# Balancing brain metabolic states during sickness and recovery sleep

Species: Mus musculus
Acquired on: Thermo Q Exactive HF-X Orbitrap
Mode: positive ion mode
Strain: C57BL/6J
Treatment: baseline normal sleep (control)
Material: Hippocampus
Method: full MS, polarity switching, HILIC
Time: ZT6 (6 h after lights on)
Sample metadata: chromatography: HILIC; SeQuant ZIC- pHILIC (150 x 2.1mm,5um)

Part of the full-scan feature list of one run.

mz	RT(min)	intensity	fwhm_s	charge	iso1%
616.0434	9.74	5.3e5	7	-	-
216.0138	9.74	4.6e5	9	-	-
126.0547	9.74	4.5e5	22	-	-
519.1255	9.74	4.1e5	8	-	-
423.1294	9.76	1.5e6	8	1	14
213.0395	9.76	8.9e5	8	-	-
634.1125	9.76	7.0e5	6	-	-
195.0162	9.76	4.7e5	9	-	-
395.1076	9.76	3.7e5	8	-	-
136.0615	9.78	3.1e6	12	-	-
215.1020	9.78	1.3e6	9	-	-
615.1527	9.78	9.9e5	9	1	18
148.0713	9.78	7.2e5	7	-	-
239.0309	9.78	4.1e5	8	-	-
850.1055	9.78	3.2e5	4	-	-
639.0705	9.80	3.3e6	6	1	18
125.0707	9.80	1.8e6	90	-	-
324.0581	9.80	1.2e6	9	-	-
384.1488	9.80	1.1e6	9	1	17
241.0483	9.80	8.2e5	8	-	-
282.1174	9.80	7.1e5	11	-	-
198.0756	9.80	3.9e5	10	-	-
194.0841	9.82	5.6e6	20	-	-
560.0885	9.82	2.1e6	6	1	22
855.0637	9.82	1.2e6	6	1	26
450.0171	9.82	1.1e6	8	-	-
506.0125	9.82	5.3e5	9	-	-
265.1762	9.82	4.9e5	54	-	-
639.1225	9.82	4.3e5	8	-	-
184.0686	9.82	3.8e5	18	-	-
128.1067	9.83	3.5e6	21	-	-
122.0809	9.83	3.0e6	21	-	-
124.0867	9.83	2.8e6	8	-	-
776.0814	9.83	1.4e6	6	1	28
697.0992	9.83	1.2e6	6	1	18
175.0822	9.83	9.9e5	7	-	-
235.0918	9.83	9.7e5	10	-	-
212.0889	9.83	7.8e5	30	-	-
213.0943	9.83	5.6e5	52	-	-
107.0072	9.83	4.1e5	8	-	-
107.0084	9.83	3.2e5	8	-	-
353.0611	9.85	2.3e6	6	-	-
102.1275	9.85	1.5e6	100	-	-
212.1189	9.85	6.6e5	15	-	-
371.0352	9.85	5.4e5	8	-	-
550.0388	9.85	3.5e5	4	-	-
186.0774	9.85	3.2e5	11	-	-
611.0105	9.85	2.8e5	6	-	-
569.0541	9.87	4.1e6	7	1	12
136.0615	9.87	3.2e6	19	-	-
250.0928	9.87	1.9e6	7	-	-
710.0727	9.87	9.8e5	7	1	17
298.0959	9.87	9.5e5	8	-	-
138.0489	9.87	5.5e5	8	-	-
200.0755	9.87	2.9e5	11	-	-
217.0814	9.87	2.7e5	10	-	-
118.0789	9.89	2.5e6	35	-	-
631.0907	9.89	1.2e6	7	-	-
220.0032	9.89	1.0e6	8	-	-
343.0112	9.89	9.9e5	6	-	-
164.0843	9.89	6.9e5	33	-	-
466.0193	9.89	6.2e5	6	-	-
278.1239	9.89	6.1e5	10	1	20
142.0305	9.89	4.5e5	6	-	-
271.1045	9.89	4.5e5	10	-	-
142.0396	9.89	4.3e5	6	-	-
851.0910	9.89	3.2e5	4	-	-
231.0259	9.89	3.0e5	13	-	-
353.1130	9.91	1.2e6	7	-	-
305.0265	9.91	6.4e5	9	-	-
600.0266	9.91	2.9e5	7	-	-
372.0444	9.91	2.9e5	13	-	-
184.0691	9.91	2.7e5	6	-	-
424.0633	9.93	4.7e6	7	1	9
565.0820	9.93	1.3e6	6	-	-
212.0700	9.93	6.5e5	11	-	-
180.0862	9.93	4.5e5	10	-	-
706.1008	9.93	4.2e5	4	-	-
247.1282	9.95	1.2e6	8	1	16
589.0277	9.95	7.8e5	6	-	-
422.9772	9.95	6.8e5	7	-	-
221.0763	9.95	5.7e5	11	-	-
459.0081	9.95	5.3e5	9	-	-
299.9691	9.95	4.9e5	6	-	-
687.0043	9.95	4.9e5	4	-	-
448.0087	9.95	3.1e5	4	-	-
98.9839	9.97	3.4e6	3	-	-
545.9855	9.97	1.9e6	6	-	-
164.0079	9.97	1.1e6	11	-	-
379.9351	9.97	5.8e5	17	-	-
643.9616	9.97	2.7e5	6	-	-
502.9433	9.98	3.1e6	7	-	-
317.9894	9.98	1.2e6	13	-	-
465.0768	9.98	5.4e5	9	-	-
486.9835	9.98	3.5e5	8	-	-
240.0025	9.98	3.4e5	8	-	-
482.9534	9.98	2.9e5	9	-	-
194.0842	10.00	4.7e6	8	-	-
148.0601	10.00	2.8e6	28	-	-
248.0870	10.00	5.0e5	11	-	-
